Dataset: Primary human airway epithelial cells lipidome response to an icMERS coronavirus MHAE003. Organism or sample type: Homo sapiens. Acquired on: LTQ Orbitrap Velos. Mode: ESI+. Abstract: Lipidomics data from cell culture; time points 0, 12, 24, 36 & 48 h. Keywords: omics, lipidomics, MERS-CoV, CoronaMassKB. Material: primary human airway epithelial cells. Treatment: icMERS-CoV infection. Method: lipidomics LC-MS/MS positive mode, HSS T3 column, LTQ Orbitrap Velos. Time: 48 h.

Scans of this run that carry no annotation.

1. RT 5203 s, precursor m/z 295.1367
strong (>30%): 140.0956 195.2439 239.1034
medium (5-30%): 146.9762 179.2070 197.1668 221.0668 234.2516 251.2424

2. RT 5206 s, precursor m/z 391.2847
strong (>30%): 113.1383 149.1159 279.2703
medium (5-30%): 167.0780 261.1137 373.4308

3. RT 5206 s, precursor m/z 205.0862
strong (>30%): 149.1360 163.1478 187.1638
medium (5-30%): 149.8664 177.1592 188.2120
weak (<5%): 59.0798 133.1107

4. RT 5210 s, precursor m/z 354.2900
strong (>30%): 103.1375 175.1287
medium (5-30%): 175.8521
weak (<5%): 294.3535

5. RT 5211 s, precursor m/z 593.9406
strong (>30%): 534.1903 575.6603 576.7166 585.3624
medium (5-30%): 420.0508 463.3662 489.8250 490.6891 508.8875 509.4927 533.4361 535.5252 536.4382 549.7647 551.5444 557.7456 558.5269 577.5448

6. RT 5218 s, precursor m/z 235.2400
strong (>30%): 138.1125 153.1416 175.1713 178.1890 193.1211 217.2632
medium (5-30%): 136.1350 177.2215 179.1668 194.0329 218.2076
weak (<5%): 108.0029 115.1432 120.1045 139.8737 157.1592 164.2027

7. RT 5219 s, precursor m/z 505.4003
strong (>30%): 445.4385 487.5683
medium (5-30%): 282.2537 283.2417 345.3266 389.4742 395.3134 416.3635 420.2987 421.2011 447.3260 448.3960 460.3073 462.5023 463.4279 488.5536 489.3294 497.0226

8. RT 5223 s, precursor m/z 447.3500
strong (>30%): 141.1276 289.1712 307.3620 431.2754
medium (5-30%): 149.1508 343.2088 362.0826 363.0773 389.4117 429.4641 430.4586
weak (<5%): 308.1580 388.7535 403.4479 405.4779 417.6913 432.3813

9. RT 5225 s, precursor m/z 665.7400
strong (>30%): 665.7361
medium (5-30%): 352.3933 646.7219
weak (<5%): 353.3968 356.3886 647.7264

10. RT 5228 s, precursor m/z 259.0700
strong (>30%): 162.1335 185.0959 198.2559 199.1870 217.2256 240.2505 241.2285 242.1967
medium (5-30%): 98.1303 174.0581 186.2125 200.2035 201.2537 213.1037 214.2624 215.1790 229.2399 231.2661

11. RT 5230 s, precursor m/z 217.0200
strong (>30%): 175.1704 176.2297 199.2363 200.1305
medium (5-30%): 117.0093 129.1493 141.9736 143.1695 146.1504 147.1224 158.1357 161.1227 173.0694 174.1049
weak (<5%): 115.0306 128.1639 153.1868 154.1710

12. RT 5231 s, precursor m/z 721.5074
strong (>30%): 184.2114 595.5961 597.8351 636.3704 661.5597 662.6730 663.6399 678.7904 702.9746 703.7448 704.6552
medium (5-30%): 533.5288 571.8382 633.2477 646.9858 675.7030 677.7001 685.8386

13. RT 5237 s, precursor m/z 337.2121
strong (>30%): 179.2009 221.2229 239.2773 278.3274 279.3439 293.3450 320.3578
medium (5-30%): 153.1836 193.2222 194.9999 220.1797 222.7625 227.9471 234.1522 236.7396 252.3053 276.3409 313.3831

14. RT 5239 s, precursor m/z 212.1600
strong (>30%): 126.1472 139.1839 153.1719 155.1959
medium (5-30%): 100.0177 138.0916 141.0037 155.9052 170.1851
weak (<5%): 71.9923 98.0758 99.0585 151.1898 179.1552

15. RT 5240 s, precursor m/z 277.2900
strong (>30%): 132.1431 146.1915
medium (5-30%): 146.8178 217.2338 221.1871 235.2223 259.2764 260.1988
weak (<5%): 193.1638 203.2563 231.2266

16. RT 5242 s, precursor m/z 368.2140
strong (>30%): 132.1732
weak (<5%): 308.2768 310.2776 351.3862

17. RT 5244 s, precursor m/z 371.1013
strong (>30%): 116.9679 195.0359 352.3936
medium (5-30%): 268.9495 285.0094 353.3958
weak (<5%): 118.9842 134.9773 184.8563 192.8977 240.0563 310.9938

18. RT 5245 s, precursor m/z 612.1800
strong (>30%): 355.0696 356.0700 357.0670
medium (5-30%): 149.0447 221.0839 222.0839 223.0805 239.0946 281.0512 283.0472 285.0094 287.0067 299.0615 300.0614 301.0587 402.9824 417.0336 420.9936

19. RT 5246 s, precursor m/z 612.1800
strong (>30%): 355.1669 356.1525 357.1473
medium (5-30%): 221.2276 283.2564 527.2121 552.1451 553.2227 554.4224 568.2626 579.3782 593.8085 594.7329 595.7329
weak (<5%): 281.2289 371.2147 373.2299 417.1980

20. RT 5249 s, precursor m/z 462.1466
strong (>30%): 445.2367
medium (5-30%): 402.3775 444.5446
weak (<5%): 377.4349 401.4735 403.1865 404.3257 419.3146 446.1891 453.9446

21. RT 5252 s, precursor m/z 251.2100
strong (>30%): 124.1335 191.2256 194.2183 233.2529 234.2580
medium (5-30%): 117.1038 134.1740 141.1440 153.2005 166.1188 169.1856 187.2249 192.2170 195.0612 208.2561 215.2546 223.1653 235.1940

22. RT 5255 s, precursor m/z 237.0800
strong (>30%): 116.9680 195.0360
medium (5-30%): 237.0830
weak (<5%): 134.9785

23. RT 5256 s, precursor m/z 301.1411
strong (>30%): 189.2236 240.2640 245.3090 283.1932
medium (5-30%): 133.8491 150.1725 153.1040 162.1983 173.2010 181.9469 183.1398 202.9948 204.0979 213.1694 284.6838
weak (<5%): 180.8066 231.2857 242.2628

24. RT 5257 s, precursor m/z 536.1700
strong (>30%): 149.0448 281.0510 299.0616 415.0362 476.8699
medium (5-30%): 167.0553 221.0844 223.0635 239.0947 320.9189 341.0177 344.9760 359.0281 417.8568 451.8631 503.1069
weak (<5%): 322.9144 358.8439

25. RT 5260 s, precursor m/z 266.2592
strong (>30%): 167.2076 180.2294 194.2260 209.2602
medium (5-30%): 113.1335 140.1730 151.0818 195.0692 208.2307 248.2865 249.2516
weak (<5%): 167.9616 191.1099 193.2389 206.2552 210.2487

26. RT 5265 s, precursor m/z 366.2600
strong (>30%): 154.1194 268.3005 281.1140 348.2179
medium (5-30%): 91.0669 122.9418 140.1050 154.8087 158.1058 161.7991 308.0556

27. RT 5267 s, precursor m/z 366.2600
strong (>30%): 154.1394 348.3224
medium (5-30%): 180.9865 240.2870 278.3023 280.9130 293.0559 296.3710 306.2363 308.3251 309.3134 318.3475 324.2678 350.2140
weak (<5%): 279.2520 294.3333 325.1792 342.0403

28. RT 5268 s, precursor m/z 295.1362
strong (>30%): 137.1384 193.2064 197.2009 224.2700 237.0545 239.2139
medium (5-30%): 149.1801 157.1927 205.8827 231.2765 233.2911

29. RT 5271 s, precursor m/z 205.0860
strong (>30%): 149.0777 187.1707
medium (5-30%): 145.1754 159.1422
weak (<5%): 135.1148 160.2035

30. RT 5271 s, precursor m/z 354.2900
strong (>30%): 103.0719 118.1005 175.0951 337.3504
weak (<5%): 267.0818 294.2187
